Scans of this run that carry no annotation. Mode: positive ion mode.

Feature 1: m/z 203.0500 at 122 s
143.0462:100
185.1069:41
158.0708:40
116.0547:34
88.0177:28
133.0572:23
172.2240:23
100.0681:20
115.1513:14
150.0376:4

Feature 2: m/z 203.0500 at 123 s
143.0414:100
185.0575:39
172.0953:25
116.1163:19
133.1617:16
125.0878:15
83.0462:6
173.0824:5

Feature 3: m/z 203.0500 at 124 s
143.0399:100
185.0970:46
88.1209:39
172.1801:27
126.1660:26
158.1904:24
116.1274:22
186.1074:9
115.0604:8
83.0573:4

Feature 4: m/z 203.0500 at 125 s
143.1404:100
172.1776:78
158.1450:57
185.1505:41
133.1790:31
113.1409:17
186.1282:15
116.1339:14
157.1264:10
81.0341:9
150.0524:7
113.9750:5
126.0424:4
146.0756:4

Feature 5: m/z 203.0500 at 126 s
143.0383:100
185.0925:63
172.0895:55
88.1160:36
116.0728:32
100.1361:32
158.1235:25
115.1462:16
175.0993:16
113.1312:14
159.1816:10
130.1474:9
85.0596:7
80.9893:6
127.1350:5
125.1145:5

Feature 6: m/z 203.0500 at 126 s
143.0743:100
185.1239:66
158.1706:55
116.1315:27
115.1396:23
159.0308:21
113.1198:19
133.1093:14
175.0584:10
140.0945:10
143.8471:9
156.9552:8
184.1885:7
186.0993:6
83.0312:6
101.0454:5
173.1134:4

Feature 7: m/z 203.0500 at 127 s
185.0317:100
143.0796:79
172.2088:54
158.1686:33
100.1256:26
133.1219:25
185.9517:10
145.0823:9
160.0215:8
83.0101:7

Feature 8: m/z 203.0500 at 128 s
143.0402:100
185.1669:74
172.1458:60
158.0897:29
88.1255:20
146.1036:15
115.0657:13
160.0373:10
185.9932:8
139.1609:6
113.0515:6
83.0337:6

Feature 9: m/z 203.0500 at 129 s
143.1111:100
172.1665:60
185.1188:54
113.1375:42
158.0992:33
133.1166:24
88.1151:19
186.1342:18
130.1570:15
83.0367:11
100.0564:10
156.9345:10
175.0716:7
165.1142:5
159.1843:5
147.0531:4

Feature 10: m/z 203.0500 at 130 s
143.0941:100
133.1490:53
185.0585:50
172.1855:48
158.1693:38
88.0609:20
132.1745:16
116.0596:16
160.1142:14
113.0604:13
186.2216:9
70.1021:8
83.0861:8
105.0620:8
173.0337:7
150.1567:6
144.9794:4

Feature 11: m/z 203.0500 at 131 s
143.0218:100
116.1083:83
172.1095:71
158.1774:64
185.1227:63
115.1557:30
175.2125:15
185.9952:12
141.1335:11
156.9351:9
100.1219:6
147.1636:6
118.0564:5
83.1056:4

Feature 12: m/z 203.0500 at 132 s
143.1192:100
185.0791:83
158.1674:79
116.1444:31
100.1234:20
175.1648:20
172.0403:19
133.1770:11
70.0908:9
167.1830:7
159.0983:7
83.0112:5
104.9256:5
149.9650:4

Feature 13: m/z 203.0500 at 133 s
143.1232:100
185.0765:83
158.1883:62
133.1641:37
116.0694:35
115.1510:34
172.1603:26
100.1259:24
146.1165:13
184.0015:8
132.1131:8
144.1333:8
160.0691:5
131.1488:5
188.0999:5
117.1478:5
71.0683:4

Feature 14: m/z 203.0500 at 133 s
143.0976:100
185.0423:82
172.1556:56
116.1077:52
158.1626:24
113.1328:22
186.0445:9
133.1293:8
174.9938:8
160.0360:5
171.0654:5

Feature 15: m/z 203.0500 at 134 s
172.1186:100
143.1113:98
185.1174:71
158.1958:54
186.1625:26
175.1860:23
133.1054:8
159.0682:8
146.1308:8
160.0461:5
84.1180:4

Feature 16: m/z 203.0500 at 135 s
172.0856:100
158.1203:98
143.1377:61
185.1477:38
116.1155:29
175.1521:20
125.1369:17
160.1967:8
188.2248:7
121.0497:6
130.1548:6
129.1639:4
147.1654:4

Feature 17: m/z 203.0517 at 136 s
172.1493:100
158.1336:96
185.0998:82
143.1461:68
116.1248:53
133.0686:45
175.2166:20
125.1522:6
109.0636:6
159.0072:5

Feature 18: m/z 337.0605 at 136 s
203.0656:100
247.0947:84
204.0067:71
279.1103:65
217.0526:65
175.0411:24
233.0494:19
221.0771:12
291.0686:11
293.1070:11
132.0136:9
138.0538:7
275.0978:6
146.0127:5

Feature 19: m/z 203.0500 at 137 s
116.1405:100
172.1943:92
143.1139:76
185.1484:68
158.0139:67
133.1735:56
186.2418:33
170.9656:26
159.9963:17
132.1114:11
143.9507:6
80.9980:6
161.1515:5
130.1288:4
157.1174:4

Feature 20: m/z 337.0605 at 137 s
203.1013:100
247.1157:85
204.0400:72
279.1037:62
217.0832:60
175.0603:23
233.0738:18
221.0988:12
293.1158:11
291.1280:10
132.0510:8
275.1283:7
138.1026:7
178.0533:5
146.1264:5

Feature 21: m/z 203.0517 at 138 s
185.0701:100
143.0907:85
158.1894:79
172.1982:77
125.1613:21
133.0638:20
171.0280:12
186.0804:7
105.1316:7
161.0756:7
103.1401:6
173.0999:6

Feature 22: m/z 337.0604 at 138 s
203.1002:100
247.0881:92
204.0374:76
217.0591:67
279.1051:57
175.0465:25
233.0685:21
221.0632:12
293.1324:11
291.1248:11
138.0934:8
132.0428:8
275.1254:7
146.0318:5

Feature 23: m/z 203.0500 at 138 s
172.0662:100
158.0801:57
175.0541:54
185.1167:50
116.0502:44
143.1156:36
100.1290:26
125.1493:21
126.1551:18
159.1241:17
144.1394:10
132.0553:7
119.1392:7
91.0847:6
121.0347:6
70.0714:5
147.1838:5

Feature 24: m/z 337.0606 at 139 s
203.1139:100
247.1069:83
204.0455:73
217.0911:64
279.1288:63
175.0941:24
233.0822:18
221.1014:12
293.1586:11
291.0896:9
138.1200:8
132.0713:8
275.1411:6
146.0676:5
178.0661:4

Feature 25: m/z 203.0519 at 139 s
172.1656:100
185.1567:77
143.0850:55
147.1664:10
132.0544:9
161.1483:8
165.2070:6
160.1165:5
70.9673:4

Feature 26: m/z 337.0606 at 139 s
203.0761:100
247.1139:91
204.0122:75
217.0681:70
279.1175:66
175.0639:24
233.0662:20
293.1217:13
221.0955:12
291.1148:8
138.0910:8
132.0148:7
275.1205:7
146.0529:5
178.0294:5

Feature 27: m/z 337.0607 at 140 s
203.1151:100
247.1212:91
204.0148:71
217.1020:66
279.1668:61
175.0793:22
233.1237:20
221.1097:11
293.1406:11
291.1190:9
132.0510:8
138.0949:8
275.1672:6
178.0555:4
146.1500:4

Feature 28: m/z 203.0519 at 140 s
116.0937:100
185.1330:82
172.1385:76
158.1736:66
143.0801:48
100.1317:40
175.0514:33
159.1302:24
133.1441:20
115.1176:16
81.1150:11
185.9892:11
112.8838:10
144.0359:9
146.1115:9
188.1483:9
109.1417:8
150.0430:7
186.9654:7
70.0715:6
127.0464:5
101.9747:5

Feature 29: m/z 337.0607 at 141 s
203.0729:100
247.0900:85
204.0199:70
217.0637:65
279.0943:61
175.0482:22
233.0798:20
221.0610:12
293.0806:11
291.0931:10
132.0381:8
138.0754:7
275.0995:7
178.0454:5
146.1162:4

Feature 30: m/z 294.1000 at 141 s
160.0467:100
161.0472:65
132.0490:18
248.1979:9
133.0691:7
247.1154:6

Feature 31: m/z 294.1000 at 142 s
160.0394:100
161.0415:79
132.0857:19
248.1439:12
133.0734:10
247.1034:6

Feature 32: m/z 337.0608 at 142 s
203.1543:100
247.1554:86
204.0714:73
279.1748:66
217.1105:64
175.1113:25
233.1378:18
293.1921:13
291.1578:13
221.1334:12
132.0964:8
275.1399:6
146.0877:5
178.0657:4

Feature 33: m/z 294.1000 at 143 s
160.0792:100
161.0426:76
132.0667:17
248.0945:12
133.0928:10
247.1485:6

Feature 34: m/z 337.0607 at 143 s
203.1121:100
247.1513:94
204.0542:74
217.0859:64
279.1488:59
175.0671:23
233.1000:19
293.1634:12
221.1273:12
291.1175:11
132.1420:8
138.1321:7
275.1484:6
146.0699:5

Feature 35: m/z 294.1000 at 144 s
160.0981:100
161.0663:64
132.0912:19
248.1425:11
133.0949:9
247.1636:6

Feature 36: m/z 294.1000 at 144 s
160.1002:100
161.0724:62
132.1086:16
248.1539:9
133.1191:8
247.1505:7

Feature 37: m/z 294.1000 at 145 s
160.0675:100
161.0526:63
132.0988:17
133.0887:9
248.1396:9
247.1767:6

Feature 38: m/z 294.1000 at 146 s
160.1031:100
161.0571:76
132.0857:19
248.1260:10
133.0859:10
247.1570:6

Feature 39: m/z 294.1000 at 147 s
160.0845:100
161.0686:67
132.0917:16
248.1250:10
133.0816:9
247.1812:6

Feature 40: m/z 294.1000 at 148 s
160.0641:100
161.0393:79
132.0708:18
248.1579:10
133.0961:10
247.1216:5

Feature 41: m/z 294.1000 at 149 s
160.1079:100
161.0762:60
132.1029:17
133.1131:8
248.1539:8
247.1658:7

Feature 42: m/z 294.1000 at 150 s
160.1092:100
161.1021:54
132.1259:18
247.1792:8
248.1754:7
133.1145:7

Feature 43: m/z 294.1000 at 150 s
160.0731:100
161.0736:72
132.1193:17
248.1620:11
133.1147:9
247.1587:6

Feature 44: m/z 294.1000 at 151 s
160.0511:100
161.0663:52
132.1082:18
247.1556:9
248.1332:8
133.0811:8

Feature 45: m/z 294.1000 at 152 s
160.0644:100
161.0492:79
132.1123:18
248.1054:11
133.0940:11
247.1283:7

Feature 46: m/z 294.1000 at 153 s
160.0769:100
161.0584:64
132.1063:17
248.1588:10
133.0908:9
247.1483:8

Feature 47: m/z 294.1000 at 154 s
160.0550:100
161.0723:68
132.0875:19
248.1500:11
133.0726:8
247.1198:6

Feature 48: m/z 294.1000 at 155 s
160.0990:100
161.0869:57
132.0804:17
248.1328:10
133.1011:8
247.1561:7

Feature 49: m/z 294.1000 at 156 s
160.0801:100
161.0754:67
132.0869:17
248.1305:10
133.1065:9
247.1437:7

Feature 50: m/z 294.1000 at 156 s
160.0606:100
161.0598:77
132.0922:18
248.1172:11
133.1015:11
247.0650:6

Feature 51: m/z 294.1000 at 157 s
160.0457:100
161.0707:50
132.0864:16
248.1346:8
133.1067:7
247.1379:6

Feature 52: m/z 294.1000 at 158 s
160.0881:100
161.0452:76
132.0763:18
248.1067:11
133.0834:10
247.1108:7

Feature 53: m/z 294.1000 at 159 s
160.0540:100
161.0473:76
132.0724:18
248.1354:12
133.0871:10
247.1084:6

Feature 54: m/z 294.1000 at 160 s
160.0674:100
161.0619:80
132.0911:20
248.1310:12
133.1025:10
247.1432:5

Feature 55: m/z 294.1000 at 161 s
160.0431:100
161.0442:61
132.0704:18
248.1133:9
133.0755:8
247.1568:6

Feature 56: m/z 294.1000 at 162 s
160.0532:100
161.0377:63
132.1069:18
248.1317:10
133.0729:8
247.1086:6

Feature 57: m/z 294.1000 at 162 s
160.0620:100
161.0470:78
132.0746:19
248.1066:14
133.0793:11
247.1283:6

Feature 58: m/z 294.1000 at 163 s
160.0641:100
161.0746:74
132.1079:18
248.1589:12
133.1008:10
247.1606:7

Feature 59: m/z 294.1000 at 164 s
160.0366:100
161.0352:51
132.0903:18
248.1153:8
133.0923:7
247.1321:6

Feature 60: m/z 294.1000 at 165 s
160.0680:100
161.0655:95
132.0740:18
248.1380:15
133.0994:11
247.1387:5

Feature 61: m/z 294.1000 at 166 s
160.0524:100
161.0491:69
132.0883:17
248.0832:9
133.0862:8
247.1237:7

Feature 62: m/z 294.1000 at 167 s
160.0916:100
161.0511:79
132.0813:19
248.1372:12
133.0778:10
247.0680:5

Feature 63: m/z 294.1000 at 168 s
160.0390:100
161.0406:58
132.0821:18
248.1140:8
133.0656:8
247.1035:6

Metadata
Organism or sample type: Homo sapiens
Acquired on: LTQ Orbitrap Velos (Thermo Scientific)
Material: maternal plasma
Title: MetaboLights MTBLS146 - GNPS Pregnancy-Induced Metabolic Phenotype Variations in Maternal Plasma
